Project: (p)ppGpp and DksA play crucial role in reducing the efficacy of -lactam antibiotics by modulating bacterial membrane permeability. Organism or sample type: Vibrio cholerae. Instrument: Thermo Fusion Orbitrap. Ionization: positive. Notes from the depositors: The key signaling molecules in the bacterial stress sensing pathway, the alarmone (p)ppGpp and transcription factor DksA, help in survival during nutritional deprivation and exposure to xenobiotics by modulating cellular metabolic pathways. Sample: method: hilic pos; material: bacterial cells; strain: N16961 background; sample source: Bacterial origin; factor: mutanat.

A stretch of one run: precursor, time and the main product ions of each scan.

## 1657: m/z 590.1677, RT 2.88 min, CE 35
315.0681 (6343) / 314.0648 (10000)

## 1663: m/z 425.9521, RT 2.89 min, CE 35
352.0210 (10000) / 112.8960 (565)

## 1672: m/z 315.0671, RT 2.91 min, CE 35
315.0684 (10000) / 237.2166 (620) / 183.1505 (717) / 181.9340 (537) / 84.0489 (481) / 79.0277 (481)

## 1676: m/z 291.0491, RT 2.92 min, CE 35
291.0506 (1624) / 175.0023 (10000) / 114.8932 (433) / 57.0337 (699)

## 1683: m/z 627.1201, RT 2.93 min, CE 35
352.0208 (10000)

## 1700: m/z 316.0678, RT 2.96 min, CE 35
316.0636 (9136) / 235.8688 (3694) / 231.9927 (4001) / 159.0284 (10000) / 128.0916 (4111) / 123.1205 (3921) / 91.9316 (3701)

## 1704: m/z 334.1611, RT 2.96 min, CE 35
112.8962 (1017) / 59.0608 (10000)

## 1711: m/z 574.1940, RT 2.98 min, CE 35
453.4553 (5459) / 356.6863 (5513) / 352.0208 (10000) / 332.9936 (5444) / 298.0910 (5718) / 184.9235 (6216) / 181.0991 (6465) / 129.0846 (5244) / 112.8961 (8086)

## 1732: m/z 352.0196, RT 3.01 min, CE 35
332.7917 (8052) / 139.0826 (9326) / 105.0431 (7383) / 86.0968 (10000) / 61.0577 (7856) / 54.0644 (8794)

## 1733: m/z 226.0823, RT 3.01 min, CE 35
207.9194 (4241) / 175.0647 (3074) / 114.8934 (4817) / 112.0505 (5034) / 110.0716 (10000) / 52.9929 (3096)

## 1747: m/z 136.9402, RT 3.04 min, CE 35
119.0355 (10000) / 116.8795 (3578) / 110.0351 (8345) / 95.0343 (2652) / 94.0404 (5189) / 81.0702 (5454) / 55.0294 (5428)

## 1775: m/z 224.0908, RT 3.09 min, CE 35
113.0543 (6787) / 113.0479 (1689) / 112.0512 (10000)

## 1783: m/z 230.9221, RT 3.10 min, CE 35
228.8254 (2106) / 220.4420 (2534) / 173.5361 (10000) / 127.3055 (2399) / 104.3315 (2347) / 98.8473 (2649) / 78.5914 (2272) / 72.0810 (4221)

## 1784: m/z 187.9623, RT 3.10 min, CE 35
153.9456 (3113) / 140.9171 (3638) / 121.0293 (3018) / 113.0001 (10000) / 68.9627 (2859)

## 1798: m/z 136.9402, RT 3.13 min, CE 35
119.0356 (9912) / 110.0353 (9772) / 100.9478 (5443) / 94.0403 (7621) / 92.0828 (6045) / 89.8900 (5852) / 81.0702 (10000) / 62.9947 (5439) / 55.0293 (4903)

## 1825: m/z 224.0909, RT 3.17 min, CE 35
113.0543 (6841) / 113.0479 (1650) / 112.0512 (10000)

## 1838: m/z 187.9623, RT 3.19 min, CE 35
171.0803 (6201) / 150.0073 (5781) / 149.9961 (8174) / 149.9734 (6948) / 119.0954 (6479) / 118.1330 (6450) / 57.0702 (10000) / 50.9614 (6680)

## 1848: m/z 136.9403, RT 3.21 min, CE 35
119.0356 (8804) / 110.0355 (10000) / 91.9015 (4841) / 81.0703 (7208) / 71.9692 (5216) / 55.0293 (5156)

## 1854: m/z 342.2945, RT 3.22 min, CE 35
269.2104 (2321) / 268.2066 (1725) / 258.1180 (1652) / 231.2524 (10000) / 230.2485 (4270) / 121.8637 (1581) / 114.8932 (3777) / 112.8961 (3357) / 81.0838 (1537) / 58.0653 (1820)

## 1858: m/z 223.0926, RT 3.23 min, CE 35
112.0511 (10000)

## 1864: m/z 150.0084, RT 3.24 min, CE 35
139.7930 (10000) / 107.5829 (8911) / 93.6971 (8711) / 85.2378 (9258) / 74.8570 (8398) / 69.3030 (8267) / 62.9290 (9150) / 61.6159 (8281) / 53.9600 (8281) / 53.0055 (8843)

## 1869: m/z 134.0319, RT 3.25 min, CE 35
123.3826 (9453) / 115.1458 (9336) / 104.3493 (8818) / 93.1728 (10000)

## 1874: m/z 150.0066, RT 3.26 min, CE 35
148.1823 (9170) / 133.1180 (9404) / 57.0654 (9077) / 53.9473 (10000)

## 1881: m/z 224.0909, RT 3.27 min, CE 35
113.0543 (6763) / 113.0479 (1560) / 112.0511 (10000)

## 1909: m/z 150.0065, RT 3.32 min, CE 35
140.0697 (9448) / 86.8681 (8804) / 77.4440 (9116) / 68.7539 (8564) / 66.7242 (9141) / 61.8472 (10000) / 54.9683 (7964)

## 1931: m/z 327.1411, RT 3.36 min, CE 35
137.0463 (475) / 59.0608 (10000)

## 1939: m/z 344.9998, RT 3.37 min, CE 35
345.0009 (10000) / 305.2962 (970) / 212.9583 (3479) / 167.1394 (1217) / 128.8599 (1066)

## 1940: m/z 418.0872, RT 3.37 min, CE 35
416.2463 (2634) / 345.0014 (6421) / 307.0454 (10000) / 276.8584 (2871) / 232.9357 (2646) / 182.0581 (2377) / 151.8846 (2595) / 149.9827 (2688) / 149.9715 (2130) / 98.8663 (2683)

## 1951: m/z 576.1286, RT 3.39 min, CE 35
308.0486 (5771) / 307.0451 (10000) / 175.0023 (925)

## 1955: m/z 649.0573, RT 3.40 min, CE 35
345.0012 (4434) / 307.0447 (967) / 112.8963 (10000)

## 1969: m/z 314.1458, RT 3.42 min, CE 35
137.0463 (10000)

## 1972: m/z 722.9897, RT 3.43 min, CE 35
651.0401 (488) / 418.9337 (2812) / 345.0012 (2396) / 307.0451 (10000) / 175.0018 (437) / 112.8961 (616)

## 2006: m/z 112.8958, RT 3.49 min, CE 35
96.9303 (5343) / 95.0241 (10000) / 77.8905 (4883) / 53.0457 (5600)

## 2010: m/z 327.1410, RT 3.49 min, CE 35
137.0462 (506) / 59.0608 (10000)

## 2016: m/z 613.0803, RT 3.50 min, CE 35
345.0012 (10000) / 212.9583 (869)

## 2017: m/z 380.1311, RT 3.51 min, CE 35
137.0464 (10000) / 112.8963 (6323) / 112.0511 (5181)

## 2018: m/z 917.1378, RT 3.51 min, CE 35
380.9783 (2112) / 345.0012 (8154) / 307.0451 (1510) / 112.8962 (10000)

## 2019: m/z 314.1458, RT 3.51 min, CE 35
137.0464 (10000)

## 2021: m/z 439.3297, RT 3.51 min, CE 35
202.1809 (10000) / 102.0919 (1447) / 62.0605 (492)

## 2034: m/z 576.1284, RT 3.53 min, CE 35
308.0485 (5518) / 307.0451 (10000) / 175.0022 (1221)

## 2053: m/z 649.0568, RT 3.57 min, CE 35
345.0014 (4097) / 307.0454 (986) / 112.8962 (10000)

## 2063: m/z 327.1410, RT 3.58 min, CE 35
137.0464 (459) / 59.0608 (10000)

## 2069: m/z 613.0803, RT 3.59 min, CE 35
345.0012 (10000) / 212.9581 (892)

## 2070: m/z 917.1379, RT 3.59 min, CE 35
380.9783 (2227) / 345.0012 (8267) / 307.0450 (1156) / 112.8963 (10000)

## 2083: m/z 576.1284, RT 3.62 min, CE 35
308.0484 (5938) / 307.0451 (10000) / 175.0023 (1235)

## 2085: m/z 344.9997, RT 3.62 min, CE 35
345.0013 (10000) / 214.6769 (1359) / 212.9581 (3176) / 143.8602 (1236) / 122.3489 (1062) / 113.8241 (958) / 107.7896 (1102) / 92.3932 (1099) / 73.1657 (1089) / 66.5907 (999) / 65.7755 (977) / 53.6057 (1083)

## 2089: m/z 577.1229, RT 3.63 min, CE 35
309.0430 (10000) / 308.0483 (2756) / 307.0453 (3208) / 176.9997 (681)

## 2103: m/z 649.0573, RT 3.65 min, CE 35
345.0011 (3025) / 307.0449 (913) / 112.8962 (10000)

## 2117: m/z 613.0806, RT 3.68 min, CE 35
345.0013 (10000) / 212.9585 (901)

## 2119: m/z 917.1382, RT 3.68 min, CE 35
380.9780 (2010) / 345.0013 (8188) / 307.0449 (1199) / 112.8963 (10000)

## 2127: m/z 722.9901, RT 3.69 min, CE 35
651.0370 (739) / 617.2088 (455) / 418.9339 (1559) / 345.0016 (2778) / 307.0452 (10000) / 212.9584 (424) / 112.8960 (417)

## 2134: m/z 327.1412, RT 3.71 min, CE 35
59.0608 (10000)

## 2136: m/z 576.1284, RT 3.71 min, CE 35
308.0484 (5264) / 307.0452 (10000) / 175.0021 (1404)

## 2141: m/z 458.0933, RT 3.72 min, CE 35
307.0453 (4180) / 190.0132 (10000)

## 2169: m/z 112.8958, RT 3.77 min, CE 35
112.8962 (10000) / 98.3399 (6232) / 85.5839 (5320) / 83.2641 (5307) / 63.4354 (6158) / 51.7986 (5259) / 50.2793 (4605) / 50.2179 (5912)

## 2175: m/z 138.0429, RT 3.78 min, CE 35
138.0433 (10000) / 120.0389 (4440) / 119.0355 (2812) / 111.0388 (5323) / 110.0354 (6743) / 82.0403 (3277) / 74.0355 (2898) / 56.0133 (4487) / 55.0293 (3679)

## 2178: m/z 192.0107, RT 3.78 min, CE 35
189.0537 (8501) / 173.0881 (9722) / 150.0069 (9990) / 149.9963 (10000) / 149.9785 (9336) / 79.9012 (9360)

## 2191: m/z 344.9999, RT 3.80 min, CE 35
345.0012 (6226) / 313.7989 (3374) / 235.0751 (3286) / 155.9713 (3142) / 155.0452 (2793) / 112.8960 (10000) / 72.0079 (3523)

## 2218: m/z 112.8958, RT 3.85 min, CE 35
112.8959 (10000) / 72.0156 (3274) / 70.0654 (3003)

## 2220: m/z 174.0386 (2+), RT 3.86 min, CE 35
306.7411 (1245) / 299.1548 (1188) / 174.0392 (10000) / 160.7408 (1292) / 121.0314 (1212) / 114.4192 (1260) / 100.0761 (3184) / 81.0725 (1268) / 80.3382 (1293) / 78.3395 (1247) / 67.1360 (1279) / 65.4700 (1241) / 62.9091 (1313) / 61.6351 (1306) / 60.1969 (1230)
